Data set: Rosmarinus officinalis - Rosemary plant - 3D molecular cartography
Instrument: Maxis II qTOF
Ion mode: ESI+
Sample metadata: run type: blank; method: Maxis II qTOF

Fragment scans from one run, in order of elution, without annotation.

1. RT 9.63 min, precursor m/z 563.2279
107.066 5
457.181 9
563.228 100

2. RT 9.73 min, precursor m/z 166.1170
123.090 9
123.854 9
124.086 100
125.075 39
126.066 9

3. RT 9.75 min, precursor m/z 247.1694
74.997 3
87.956 5
124.087 100
125.093 5
148.084 12
159.043 4
163.095 4
165.112 2
182.112 4
189.115 7
206.142 7
247.168 24

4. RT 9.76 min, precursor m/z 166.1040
83.060 5
124.063 3
124.086 100
125.072 24
147.935 5
148.088 19
155.803 4

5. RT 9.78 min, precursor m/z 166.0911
109.076 7
123.895 5
124.086 100
125.075 16
138.050 8
147.925 5
149.071 6
149.112 6

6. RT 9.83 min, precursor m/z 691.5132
436.725 16
689.511 13
691.505 100

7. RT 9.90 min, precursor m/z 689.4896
465.247 21
577.372 23
689.480 100
689.499 81

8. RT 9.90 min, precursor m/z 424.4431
70.065 19
89.936 7
160.987 10
200.205 14
298.298 10
402.153 10
424.443 100

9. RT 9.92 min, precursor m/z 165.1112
93.983 69
122.091 70
124.086 89
148.082 100

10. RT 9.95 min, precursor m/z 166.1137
78.979 5
101.088 9
107.058 6
108.088 8
123.089 7
124.087 100
124.115 18
125.068 11
125.086 10
148.960 8
149.081 7

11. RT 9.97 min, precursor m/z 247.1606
124.086 100
148.088 20
165.114 12
174.078 3
206.145 8

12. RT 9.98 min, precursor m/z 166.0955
123.061 3
124.088 44
125.077 17
148.132 1
149.087 4
166.099 100

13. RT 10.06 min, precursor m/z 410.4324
291.200 16
410.435 100

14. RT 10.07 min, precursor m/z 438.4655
101.071 44
273.514 20
438.466 100

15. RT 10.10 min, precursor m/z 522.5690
517.330 100

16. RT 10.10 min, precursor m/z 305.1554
305.156 100
305.187 39
305.218 22
305.253 4
305.288 10

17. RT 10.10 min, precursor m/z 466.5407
351.196 3
466.537 100

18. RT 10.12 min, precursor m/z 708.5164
251.046 6
307.116 13
327.081 42
383.142 40
384.141 8
439.203 47
440.218 6
495.269 73
496.267 20
551.333 66
552.352 7
607.390 53
663.457 96
708.509 100

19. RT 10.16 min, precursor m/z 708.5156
327.084 45
383.145 54
439.204 87
440.205 8
495.269 100
495.326 15
496.300 10
551.329 82
552.326 7
607.402 57
608.407 14
663.461 90
664.479 33
708.509 71

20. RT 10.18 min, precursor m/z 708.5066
327.074 22
383.135 18
439.150 7
439.196 45
495.264 70
551.326 56
555.503 6
607.388 54
607.466 15
608.380 20
662.464 7
663.446 94
663.641 6
708.498 100

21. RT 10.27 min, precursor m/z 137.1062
96.084 13
104.951 10
137.107 100

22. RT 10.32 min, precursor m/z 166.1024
124.083 100
125.070 13
125.085 14
148.087 14
149.075 22
160.185 5

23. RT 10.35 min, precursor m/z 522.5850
256.266 10
425.196 3
472.157 2
522.593 100

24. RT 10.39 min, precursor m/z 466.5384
142.446 34
270.306 100

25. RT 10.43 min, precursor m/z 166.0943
88.910 5
107.063 20
123.077 9
124.086 100
125.068 10
138.101 6

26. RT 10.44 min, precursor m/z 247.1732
124.086 100
136.973 4
148.085 12
165.112 5
